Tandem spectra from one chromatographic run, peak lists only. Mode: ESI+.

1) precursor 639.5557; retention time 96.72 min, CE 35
mz <- c(205.0975, 271.2322, 319.2218, 369.2886, 371.3713, 387.2980, 389.2465, 405.0508, 406.2437, 407.0486, 513.1508, 561.5224, 593.1653, 603.3632, 611.7379, 620.8262, 621.5516, 622.4665)
intensity <- c(0.10, 0.05, 0.04, 0.14, 0.11, 0.32, 1.00, 0.05, 0.16, 0.39, 0.04, 0.04, 0.04, 0.05, 0.19, 0.17, 0.64, 0.07)

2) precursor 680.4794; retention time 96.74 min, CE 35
mz <- c(283.1472, 324.8040, 377.3681, 393.3855, 473.5254, 523.4600, 533.2719, 545.4880, 569.5130, 577.7128, 600.3840, 614.0982, 621.5018, 623.7725, 625.1216, 637.5042, 662.7488, 663.6009)
intensity <- c(0.12, 0.19, 0.13, 0.12, 0.12, 0.16, 0.16, 0.16, 0.20, 0.18, 0.16, 0.14, 0.25, 0.12, 0.52, 0.22, 0.77, 1.00)

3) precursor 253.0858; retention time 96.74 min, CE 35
mz <- c(129.0480, 151.0224, 152.0620, 167.1037, 177.0374, 185.0428, 193.2401, 195.0898, 197.1848, 207.0480, 209.2138, 211.1207, 212.2315, 217.1434, 225.1641, 235.1358, 238.1587, 239.1515)
intensity <- c(0.12, 1.00, 0.07, 0.04, 0.07, 0.04, 0.05, 0.13, 0.12, 0.08, 0.04, 0.10, 0.06, 0.07, 0.16, 0.55, 0.13, 0.04)

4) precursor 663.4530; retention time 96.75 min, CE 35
mz <- c(495.3611, 551.3356, 607.3561)
intensity <- c(0.06, 0.52, 1.00)

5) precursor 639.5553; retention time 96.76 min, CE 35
mz <- c(205.1422, 249.2474, 311.3652, 369.2521, 371.3359, 387.1465, 388.7676, 389.3792, 406.9468, 429.3569, 553.5764, 579.2908, 593.2565, 603.5231, 607.7399, 611.5825, 620.5159, 621.6231)
intensity <- c(0.09, 0.05, 0.08, 0.14, 0.13, 0.52, 0.28, 0.98, 0.87, 0.07, 0.05, 0.06, 0.09, 0.08, 0.07, 0.25, 0.25, 1.00)

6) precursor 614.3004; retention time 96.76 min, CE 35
mz <- c(279.3028, 327.2951, 351.3613, 363.1478, 415.2834, 509.5809, 550.0435, 555.4584, 558.3802, 564.5839, 567.5781, 568.6251, 573.0342, 578.6900, 583.4445, 595.6036, 596.4516, 597.3290)
intensity <- c(0.11, 0.13, 0.19, 0.12, 0.92, 0.14, 0.13, 0.12, 0.19, 0.12, 0.25, 0.14, 0.21, 0.11, 0.15, 1.00, 0.72, 0.90)

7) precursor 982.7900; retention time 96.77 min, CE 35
mz <- c(451.8871, 549.2947, 639.6946, 670.2106, 745.4577, 754.1836, 777.5089, 818.3826, 847.8597, 908.7605, 920.0789, 923.4044, 929.9094, 937.2100, 947.4154, 964.6508, 965.8877, 968.2249)
intensity <- c(0.40, 0.48, 0.30, 0.38, 0.31, 0.34, 0.38, 0.32, 0.31, 0.32, 0.34, 0.83, 0.39, 0.79, 0.88, 0.82, 1.00, 0.31)

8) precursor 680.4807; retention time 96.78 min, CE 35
mz <- c(359.2422, 397.4427, 436.8864, 439.4838, 491.3560, 507.3412, 525.3979, 545.4412, 625.5060, 631.3805, 634.4293, 637.2123, 645.8682, 647.5711, 650.2032, 662.8172, 663.5569, 664.6263)
intensity <- c(0.10, 0.11, 0.13, 0.10, 0.11, 0.18, 0.10, 0.10, 0.31, 0.15, 0.15, 0.33, 0.13, 0.16, 0.15, 0.68, 1.00, 0.20)

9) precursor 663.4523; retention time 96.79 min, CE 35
mz <- c(495.3632, 551.3542, 607.3519, 644.6889, 645.6127)
intensity <- c(0.06, 0.48, 1.00, 0.01, 0.01)

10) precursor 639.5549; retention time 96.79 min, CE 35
mz <- c(187.1394, 204.9812, 369.3367, 371.2233, 387.1165, 388.7290, 389.4322, 405.3036, 406.2101, 406.9723, 430.0432, 437.1463, 579.5933, 603.2918, 611.5237, 620.6870, 621.5245, 622.4946)
intensity <- c(0.07, 0.08, 0.14, 0.21, 0.33, 0.14, 1.00, 0.09, 0.12, 0.64, 0.07, 0.04, 0.05, 0.05, 0.20, 0.22, 0.80, 0.07)

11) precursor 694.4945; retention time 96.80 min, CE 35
mz <- c(309.3785, 437.6516, 447.4838, 526.4969, 607.3112, 608.3173, 631.2123, 639.3242, 647.5660, 650.9969, 651.8056, 663.4294, 664.4233, 676.4642, 677.5433)
intensity <- c(0.01, 0.01, 0.01, 0.01, 0.09, 0.08, 0.02, 0.02, 0.01, 0.02, 0.01, 0.96, 1.00, 0.03, 0.08)

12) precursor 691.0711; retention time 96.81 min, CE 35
mz <- c(440.4645, 441.2064, 459.5347, 465.0464, 509.5776, 527.4528, 561.3834, 603.8461, 619.4594, 630.5630, 632.5601, 635.0286, 644.6357, 655.4044, 667.8522, 672.6777, 673.6063, 674.2203)
intensity <- c(0.09, 0.09, 0.12, 0.10, 0.09, 0.09, 0.09, 0.16, 0.09, 0.16, 0.12, 0.08, 0.29, 0.23, 0.13, 1.00, 0.46, 0.09)

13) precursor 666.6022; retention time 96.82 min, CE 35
mz <- c(311.3644, 336.3829, 367.8881, 381.0847, 553.3428, 554.3273, 560.5073, 567.8562, 606.2178, 609.6682, 610.5905, 619.6664, 622.0336, 622.6706, 623.7510, 648.7173, 649.7366, 657.5591)
intensity <- c(0.12, 0.11, 0.10, 0.09, 0.37, 0.22, 0.07, 0.08, 0.23, 0.63, 1.00, 0.18, 0.07, 0.09, 0.09, 0.93, 0.15, 0.13)

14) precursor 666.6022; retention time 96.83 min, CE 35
mz <- c(311.3521, 336.3227, 359.1495, 389.3737, 407.0659, 415.4333, 435.2413, 439.3937, 465.3774, 467.5312, 523.2047, 537.8793, 593.5534, 607.3934, 609.5632, 621.5510, 649.5047, 650.5446)
intensity <- c(0.17, 0.08, 0.07, 0.11, 0.10, 0.08, 0.18, 0.21, 0.07, 0.11, 0.10, 0.07, 0.15, 0.11, 0.07, 0.18, 1.00, 0.13)

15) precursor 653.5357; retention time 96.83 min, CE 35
mz <- c(265.2584, 323.2769, 383.3184, 385.3051, 387.2928, 401.4498, 403.4290, 411.7807, 439.1621, 443.2844, 453.4364, 593.5280, 595.5157, 599.6052, 607.7482, 635.4999, 636.4574, 637.4028)
intensity <- c(0.04, 0.03, 0.02, 0.02, 0.04, 0.03, 0.09, 0.01, 0.02, 0.05, 0.01, 0.02, 0.02, 0.04, 0.02, 1.00, 0.03, 0.01)

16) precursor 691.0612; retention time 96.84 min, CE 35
mz <- c(295.2756, 365.3625, 504.1389, 505.3754, 519.1230, 573.2895, 630.8183, 632.4019, 641.1682, 643.7881, 644.9282, 647.7139, 654.8897, 658.5587, 662.3936, 665.1553, 672.6547, 673.5385)
intensity <- c(0.23, 0.12, 0.12, 0.32, 0.21, 0.13, 0.14, 0.29, 0.24, 0.14, 0.32, 0.13, 0.46, 0.16, 0.19, 0.15, 0.93, 1.00)

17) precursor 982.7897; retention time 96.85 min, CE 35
mz <- c(427.9584, 435.5033, 552.6920, 635.6732, 640.7402, 645.3331, 691.4755, 701.5490, 751.5269, 757.4156, 911.8058, 937.5271, 938.5074, 939.3840, 965.0170, 965.6512, 967.1887, 970.4485)
intensity <- c(0.35, 0.22, 0.30, 0.34, 0.26, 0.25, 0.72, 0.22, 0.30, 0.28, 0.23, 0.42, 0.22, 0.66, 1.00, 0.89, 0.41, 0.22)

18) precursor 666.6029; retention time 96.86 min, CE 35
mz <- c(311.2367, 378.4467, 461.4858, 493.1997, 497.1652, 552.3461, 553.2751, 554.4116, 606.4725, 607.4515, 608.5213, 609.3958, 610.5590, 629.8945, 631.1288, 648.0093, 648.7205, 649.5823)
intensity <- c(0.10, 0.08, 0.09, 0.07, 0.12, 0.06, 0.28, 0.34, 0.12, 0.10, 0.13, 0.22, 0.39, 0.07, 0.10, 0.31, 1.00, 0.17)

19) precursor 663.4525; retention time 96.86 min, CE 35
mz <- c(495.2472, 496.4247, 551.3886, 552.4910, 605.6526, 607.4326, 608.4006, 645.5928, 646.5573)
intensity <- c(0.04, 0.03, 0.48, 0.27, 0.01, 1.00, 0.58, 0.03, 0.02)

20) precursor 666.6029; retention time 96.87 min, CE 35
mz <- c(250.9997, 279.2448, 309.3304, 311.1940, 406.8300, 415.3475, 457.5005, 465.4507, 510.4732, 555.5215, 593.3657, 609.6119, 621.6157, 623.5795, 630.9654, 631.6433, 649.4311, 650.5507)
intensity <- c(0.10, 0.07, 0.05, 0.16, 0.05, 0.08, 0.07, 0.09, 0.06, 0.05, 0.09, 0.06, 0.06, 0.12, 0.05, 0.10, 1.00, 0.18)

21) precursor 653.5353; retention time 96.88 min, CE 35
mz <- c(247.1863, 323.3707, 371.3628, 383.3264, 387.1350, 389.4257, 401.3287, 403.3527, 439.3806, 443.3847, 565.4326, 593.4213, 599.6373, 607.3838, 608.2914, 617.5138, 634.6336, 635.6301)
intensity <- c(0.03, 0.05, 0.02, 0.03, 0.03, 0.03, 0.04, 0.07, 0.03, 0.04, 0.02, 0.03, 0.05, 0.03, 0.02, 0.02, 0.14, 1.00)

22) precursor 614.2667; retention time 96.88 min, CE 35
mz <- c(277.2985, 327.3390, 331.3267, 371.2205, 385.2183, 397.2531, 415.2445, 539.1552, 558.3218, 567.5364, 568.4991, 571.6021, 578.3848, 579.3073, 583.0877, 595.4894, 596.5352, 597.3502)
intensity <- c(0.11, 0.09, 0.10, 0.09, 0.08, 0.10, 1.00, 0.08, 0.08, 0.31, 0.31, 0.08, 0.11, 0.15, 0.11, 0.77, 0.35, 0.60)

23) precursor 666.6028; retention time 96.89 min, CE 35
mz <- c(216.8075, 243.0530, 336.3310, 396.6505, 522.7709, 547.8631, 553.4142, 554.5086, 566.2571, 592.2725, 606.4832, 608.5902, 609.7156, 610.5692, 617.6323, 648.0576, 648.7841, 649.6901)
intensity <- c(0.10, 0.10, 0.13, 0.10, 0.10, 0.18, 0.26, 0.25, 0.14, 0.13, 0.12, 0.33, 0.62, 1.00, 0.11, 0.38, 0.95, 0.46)

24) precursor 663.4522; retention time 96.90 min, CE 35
mz <- c(495.4140, 496.3657, 551.3295, 552.3609, 607.3633, 608.4350, 645.6959, 646.5979)
intensity <- c(0.05, 0.05, 0.39, 0.35, 1.00, 0.72, 0.02, 0.03)

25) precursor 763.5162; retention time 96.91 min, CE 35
mz <- c(331.3137, 347.9530, 406.1714, 430.5212, 509.5694, 517.4044, 535.6474, 561.6963, 690.5964, 696.3248, 703.5466, 705.5103, 717.6634, 727.5193, 733.3984, 745.0495, 745.7574, 746.6379)
intensity <- c(0.12, 0.11, 0.12, 0.15, 0.14, 0.13, 0.11, 0.19, 0.13, 0.14, 0.29, 0.15, 0.26, 0.30, 0.21, 0.77, 1.00, 0.24)

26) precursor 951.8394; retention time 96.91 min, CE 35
mz <- c(431.2932, 449.1829, 681.6990, 683.3065, 685.3570, 697.5491, 698.7205, 701.6355, 796.8232, 838.7353, 882.9387, 891.4703, 915.8761, 931.3526, 932.9058, 933.9111, 935.2885, 935.9843)
intensity <- c(0.12, 0.06, 0.02, 0.06, 0.03, 0.32, 0.03, 0.12, 0.03, 0.03, 0.03, 0.06, 0.03, 0.02, 0.07, 0.05, 0.23, 1.00)

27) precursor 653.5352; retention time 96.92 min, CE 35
mz <- c(265.3085, 323.2816, 333.3799, 383.4462, 385.3613, 387.0901, 389.1716, 401.4742, 403.3448, 425.4293, 439.2189, 443.4213, 551.6204, 591.2618, 599.5611, 607.4184, 635.0544, 635.7126)
intensity <- c(0.06, 0.05, 0.03, 0.03, 0.05, 0.04, 0.02, 0.06, 0.12, 0.04, 0.04, 0.04, 0.03, 0.02, 0.05, 0.03, 0.40, 1.00)

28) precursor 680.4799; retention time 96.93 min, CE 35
mz <- c(350.1644, 438.4169, 461.5228, 486.5159, 522.4653, 539.6907, 553.5086, 594.2945, 605.8635, 607.8925, 609.7527, 624.3745, 633.8079, 639.1061, 644.9437, 661.6982, 662.5580, 663.4145)
intensity <- c(0.11, 0.13, 0.10, 0.17, 0.15, 0.10, 0.09, 0.11, 0.11, 0.12, 0.13, 0.18, 0.34, 0.11, 0.14, 0.68, 1.00, 0.11)

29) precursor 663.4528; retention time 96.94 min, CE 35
mz <- c(495.3890, 496.4285, 551.3224, 552.3755, 605.4778, 607.3430, 608.3698, 645.6819, 646.6176, 647.4762)
intensity <- c(0.03, 0.03, 0.48, 0.39, 0.02, 1.00, 0.89, 0.02, 0.02, 0.01)

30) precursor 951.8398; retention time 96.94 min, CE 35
mz <- c(431.1360, 447.2867, 449.0189, 599.3352, 660.6841, 670.6542, 685.0361, 691.5141, 697.5977, 701.7454, 706.7464, 767.2748, 851.5897, 891.5387, 933.1956, 934.1483, 935.1648, 935.9760)
intensity <- c(0.08, 0.04, 0.02, 0.03, 0.02, 0.02, 0.02, 0.02, 0.38, 0.07, 0.03, 0.02, 0.02, 0.04, 0.06, 0.03, 0.10, 1.00)

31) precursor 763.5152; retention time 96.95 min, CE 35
mz <- c(469.4819, 491.7010, 507.8804, 509.4311, 561.4621, 633.5585, 661.7512, 663.3047, 687.0512, 703.6335, 719.5949, 727.4194, 731.5049, 735.6089, 745.3635, 746.0012, 746.6038, 747.5147)
intensity <- c(0.16, 0.14, 0.14, 0.13, 0.13, 0.14, 0.16, 0.24, 0.13, 0.25, 0.21, 0.15, 0.24, 0.30, 1.00, 0.24, 0.14, 0.16)

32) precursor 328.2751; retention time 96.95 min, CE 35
mz <- c(94.9917, 111.1134, 129.0181, 129.9268, 143.0033, 155.0187, 213.1108, 214.1024, 227.2427, 228.1766, 249.2788, 250.2270, 281.1442, 282.2563, 291.3270, 292.2716, 309.2335, 310.2415)
intensity <- c(0.03, 0.03, 0.07, 0.03, 0.05, 0.04, 0.05, 0.05, 0.04, 0.05, 0.06, 0.08, 0.05, 0.07, 0.04, 0.03, 0.56, 1.00)

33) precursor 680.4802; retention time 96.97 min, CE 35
mz <- c(427.1815, 429.4590, 430.9340, 438.3028, 470.1608, 507.0261, 518.7981, 545.4224, 606.6392, 611.2133, 619.7946, 621.3992, 634.5185, 637.6304, 661.4124, 662.1058, 662.7338, 666.6818)
intensity <- c(0.14, 0.16, 0.12, 0.11, 0.15, 0.19, 0.11, 0.18, 0.18, 0.12, 0.18, 0.13, 0.35, 0.17, 0.58, 0.14, 1.00, 0.19)

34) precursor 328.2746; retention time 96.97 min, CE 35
mz <- c(111.0074, 123.0710, 128.9727, 143.0745, 144.0321, 155.0328, 213.1218, 214.1951, 227.1375, 228.1091, 249.2356, 250.2982, 281.3075, 282.2494, 291.3386, 292.2474, 309.3581, 310.2426)
intensity <- c(0.04, 0.05, 0.08, 0.05, 0.03, 0.04, 0.07, 0.04, 0.06, 0.04, 0.09, 0.08, 0.05, 0.06, 0.05, 0.04, 0.71, 1.00)

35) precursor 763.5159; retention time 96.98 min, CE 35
mz <- c(477.4067, 508.3694, 562.7241, 574.8007, 589.5532, 645.3273, 661.5964, 662.5574, 663.5068, 703.8037, 714.5883, 717.4952, 731.3698, 733.2518, 744.5126, 745.4843, 746.2455, 747.6864)
intensity <- c(0.22, 0.12, 0.14, 0.17, 0.12, 0.18, 0.10, 0.19, 0.11, 0.31, 0.14, 0.18, 0.18, 0.13, 0.34, 1.00, 0.10, 0.36)

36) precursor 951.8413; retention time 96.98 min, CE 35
mz <- c(381.2947, 403.4846, 431.0930, 433.1885, 451.6704, 489.3957, 683.5787, 697.6352, 701.4351, 778.6043, 863.8121, 901.8151, 903.3788, 905.0447, 933.0007, 933.7885, 935.3020, 935.9213)
intensity <- c(0.02, 0.02, 0.17, 0.04, 0.01, 0.01, 0.03, 0.33, 0.05, 0.02, 0.02, 0.02, 0.01, 0.02, 0.03, 0.09, 0.18, 1.00)

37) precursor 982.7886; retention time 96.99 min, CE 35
mz <- c(433.2658, 538.4515, 627.0216, 635.3060, 696.4264, 756.2305, 794.1506, 829.7051, 865.3481, 869.0596, 886.7699, 888.3303, 915.2552, 923.9437, 936.4521, 963.8110, 964.5430, 965.8767)
intensity <- c(0.63, 0.27, 0.28, 0.25, 0.22, 0.25, 0.22, 0.22, 0.50, 0.21, 0.19, 0.20, 0.20, 0.25, 0.51, 0.28, 0.39, 1.00)

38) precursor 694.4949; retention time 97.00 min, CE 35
mz <- c(525.4357, 526.5255, 607.3716, 663.4584, 675.7180, 676.5322)
intensity <- c(0.02, 0.01, 0.08, 1.00, 0.03, 0.02)

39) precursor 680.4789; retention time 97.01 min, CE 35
mz <- c(256.0370, 274.8440, 309.1614, 429.4145, 430.2360, 497.8055, 507.4319, 532.4453, 592.6019, 619.5056, 620.5709, 623.8184, 634.6895, 636.8687, 637.8226, 644.3712, 661.5532, 662.5334)
intensity <- c(0.18, 0.12, 0.12, 0.16, 0.24, 0.11, 0.10, 0.15, 0.14, 0.24, 0.33, 0.23, 0.25, 0.17, 0.11, 0.25, 0.62, 1.00)

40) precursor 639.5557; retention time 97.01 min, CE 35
mz <- c(205.0694, 369.4119, 371.3104, 372.2734, 387.2145, 388.4764, 389.3538, 390.3589, 404.7815, 406.2987, 407.0753, 408.0864, 429.8725, 611.6667, 612.6600, 621.6038, 622.5526, 623.4501)
intensity <- c(0.07, 0.16, 0.14, 0.07, 0.39, 0.18, 1.00, 0.25, 0.08, 0.23, 0.58, 0.09, 0.07, 0.14, 0.11, 0.64, 0.34, 0.07)

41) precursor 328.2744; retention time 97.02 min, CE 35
mz <- c(97.0766, 111.0746, 129.0033, 143.0626, 155.0370, 199.0646, 213.0963, 214.1567, 227.1097, 228.2051, 249.1870, 250.2234, 281.1356, 282.2646, 291.2719, 292.3409, 309.2552, 310.3367)
intensity <- c(0.04, 0.06, 0.12, 0.06, 0.06, 0.04, 0.09, 0.05, 0.09, 0.04, 0.09, 0.08, 0.04, 0.06, 0.06, 0.05, 0.94, 1.00)

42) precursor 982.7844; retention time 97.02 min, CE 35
mz <- c(480.7414, 570.3286, 574.6672, 643.8560, 686.6348, 712.4252, 729.6431, 852.7731, 855.9561, 894.7428, 922.6423, 935.9072, 936.6415, 937.9983, 947.1599, 963.9521, 964.6964, 966.1422)
intensity <- c(0.16, 0.13, 0.13, 0.12, 0.14, 0.14, 0.15, 0.15, 0.13, 0.12, 0.18, 0.13, 0.27, 0.20, 0.16, 1.00, 1.00, 0.59)

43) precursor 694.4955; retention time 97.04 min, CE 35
mz <- c(525.5059, 607.3912, 663.4013, 675.7553, 676.5783)
intensity <- c(0.02, 0.08, 1.00, 0.01, 0.03)

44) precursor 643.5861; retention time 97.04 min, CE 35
mz <- c(371.3901, 373.3782, 387.4220, 392.3652, 408.9001, 410.0388, 456.7232, 511.3232, 555.4708, 569.2194, 583.3004, 584.6857, 597.3727, 607.5211, 611.4592, 624.7903, 625.4816, 626.5028)
intensity <- c(0.09, 0.14, 0.14, 0.11, 0.10, 0.23, 0.09, 0.11, 0.12, 0.15, 0.13, 0.13, 0.17, 0.09, 0.10, 0.48, 1.00, 0.29)

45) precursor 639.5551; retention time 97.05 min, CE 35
mz <- c(205.0893, 218.9938, 369.2461, 371.3660, 387.1978, 388.4449, 389.3581, 390.4413, 404.7237, 405.9583, 406.9398, 407.8998, 553.4456, 595.5146, 611.5735, 612.6041, 621.5825, 622.5300)
intensity <- c(0.07, 0.08, 0.14, 0.20, 0.42, 0.15, 1.00, 0.19, 0.06, 0.05, 0.66, 0.13, 0.06, 0.05, 0.14, 0.08, 0.67, 0.27)

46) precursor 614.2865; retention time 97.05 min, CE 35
mz <- c(177.0967, 263.1510, 283.3209, 415.2653, 539.4412, 553.6407, 556.7596, 558.5950, 567.7020, 568.7231, 569.4996, 573.1236, 578.1420, 579.7387, 581.6030, 595.5572, 596.6430, 597.4849)
intensity <- c(0.10, 0.10, 0.11, 0.77, 0.15, 0.13, 0.13, 0.12, 0.28, 0.13, 0.11, 0.11, 0.14, 0.09, 0.10, 0.54, 0.48, 1.00)

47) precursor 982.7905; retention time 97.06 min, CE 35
mz <- c(503.2960, 653.2957, 737.4182, 763.6569, 800.7477, 815.7780, 861.6857, 870.2352, 893.9141, 899.9945, 905.0355, 910.6611, 937.8403, 949.7432, 959.5188, 963.7394, 964.8912, 965.8123)
intensity <- c(0.28, 0.37, 0.23, 0.21, 0.29, 0.32, 0.38, 0.39, 0.22, 0.29, 0.20, 0.41, 0.30, 0.21, 0.35, 0.66, 1.00, 0.40)

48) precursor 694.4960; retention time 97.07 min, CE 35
mz <- c(525.2475, 526.5245, 607.3720, 663.3877, 675.5941, 676.5740)
intensity <- c(0.02, 0.01, 0.09, 1.00, 0.01, 0.02)

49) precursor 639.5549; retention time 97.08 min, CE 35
mz <- c(205.1255, 345.2678, 369.2917, 370.6724, 371.3495, 372.2299, 387.2366, 389.2495, 390.3205, 406.3453, 407.0292, 408.0846, 594.1271, 595.5045, 611.5042, 612.4960, 621.6144, 622.5767)
intensity <- c(0.07, 0.05, 0.15, 0.05, 0.15, 0.05, 0.29, 1.00, 0.21, 0.14, 0.51, 0.12, 0.06, 0.05, 0.20, 0.09, 0.54, 0.40)

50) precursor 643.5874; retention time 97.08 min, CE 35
mz <- c(207.2414, 221.1420, 283.3517, 374.3342, 389.0342, 389.8040, 392.3943, 410.1569, 555.2955, 583.6319, 585.8233, 594.5031, 597.5931, 607.2947, 621.4671, 625.2086, 626.3440, 628.8354)
intensity <- c(0.10, 0.11, 0.11, 0.08, 0.16, 0.19, 0.11, 0.10, 0.10, 0.17, 0.16, 0.08, 0.27, 0.08, 0.10, 1.00, 0.39, 0.10)

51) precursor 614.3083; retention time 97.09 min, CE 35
mz <- c(221.0185, 325.2094, 327.0165, 358.1812, 415.1462, 431.4246, 441.4314, 509.6901, 533.4445, 551.2982, 553.5540, 558.4615, 567.5760, 570.6494, 573.0445, 595.5370, 596.4987, 597.2941)
intensity <- c(0.25, 0.14, 0.19, 0.14, 0.92, 0.15, 0.14, 0.16, 0.23, 0.19, 0.14, 0.17, 0.53, 0.17, 0.15, 0.57, 0.69, 1.00)

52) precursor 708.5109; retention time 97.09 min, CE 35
mz <- c(607.4356, 649.7393, 661.3961, 663.4263, 689.7476, 690.7849, 691.6063)
intensity <- c(0.11, 0.01, 0.01, 1.00, 0.05, 0.04, 0.01)

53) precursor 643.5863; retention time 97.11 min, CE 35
mz <- c(347.3196, 369.1739, 389.2867, 390.3291, 391.2823, 565.6857, 567.6638, 568.3289, 585.5110, 594.4268, 597.0034, 597.7426, 599.7172, 607.7331, 612.4492, 614.7657, 624.8937, 625.6155)
intensity <- c(0.14, 0.15, 0.19, 0.17, 0.12, 0.12, 0.15, 0.12, 0.12, 0.16, 0.26, 0.27, 0.17, 0.18, 0.12, 0.16, 0.39, 1.00)

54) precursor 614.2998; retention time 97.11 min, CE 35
mz <- c(271.1349, 327.1993, 375.2527, 385.2000, 415.3076, 509.4962, 513.9065, 539.4953, 551.4434, 553.4638, 558.5593, 567.7679, 568.7175, 578.3021, 583.1314, 595.5350, 596.4711, 597.3868)
intensity <- c(0.14, 0.16, 0.15, 0.15, 0.71, 0.16, 0.09, 0.14, 0.09, 0.14, 0.14, 0.39, 0.11, 0.22, 0.16, 0.67, 1.00, 0.90)

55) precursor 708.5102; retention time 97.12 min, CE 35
mz <- c(607.4294, 663.4586, 664.8664, 665.6896, 689.7592, 690.9346)
intensity <- c(0.17, 1.00, 0.01, 0.01, 0.04, 0.03)

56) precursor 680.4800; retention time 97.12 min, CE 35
mz <- c(309.3112, 311.3828, 385.1557, 453.3572, 491.4138, 493.1398, 507.1784, 579.3071, 607.2078, 623.3609, 625.3028, 631.3069, 635.2693, 645.4335, 649.2270, 662.6865, 663.5212, 664.6694)
intensity <- c(0.07, 0.09, 0.06, 0.08, 0.08, 0.07, 0.09, 0.08, 0.08, 0.11, 0.07, 0.08, 0.10, 0.06, 0.07, 0.45, 1.00, 0.09)

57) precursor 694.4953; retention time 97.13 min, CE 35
mz <- c(443.2575, 523.6279, 526.4332, 607.3311, 608.4533, 636.8399, 638.4062, 639.5433, 649.5961, 650.5000, 653.8038, 663.3820, 664.4135, 676.6396, 677.4747)
intensity <- c(0.01, 0.01, 0.01, 0.06, 0.08, 0.01, 0.01, 0.02, 0.01, 0.01, 0.02, 0.81, 1.00, 0.05, 0.07)

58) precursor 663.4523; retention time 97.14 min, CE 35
mz <- c(495.3990, 551.3782, 607.3141, 645.6790)
intensity <- c(0.06, 0.52, 1.00, 0.02)

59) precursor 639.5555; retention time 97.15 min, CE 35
mz <- c(204.9018, 219.0945, 275.1021, 369.3109, 371.3461, 387.1622, 388.3338, 389.3709, 406.0977, 407.0308, 429.9918, 551.3796, 563.3069, 578.9272, 611.2737, 611.8845, 620.6894, 621.7565)
intensity <- c(0.12, 0.08, 0.04, 0.13, 0.18, 0.54, 0.06, 1.00, 0.10, 0.69, 0.04, 0.04, 0.04, 0.07, 0.11, 0.12, 0.27, 0.81)

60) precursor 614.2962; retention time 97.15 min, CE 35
mz <- c(177.0844, 309.1541, 415.3272, 422.3088, 424.9254, 463.3884, 471.4435, 553.5190, 554.4982, 555.5001, 558.6389, 567.8397, 577.7178, 579.0366, 583.3236, 595.6202, 596.4011, 597.3427)
intensity <- c(0.15, 0.15, 0.89, 0.14, 0.15, 0.17, 0.14, 0.26, 0.14, 0.17, 0.21, 0.67, 0.16, 0.31, 0.16, 1.00, 0.51, 0.92)

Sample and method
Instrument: LTQ-FT (Thermo Fisher Scientific)
Run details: a blank or control run
Title: LC-MS analysis of parsley
Repository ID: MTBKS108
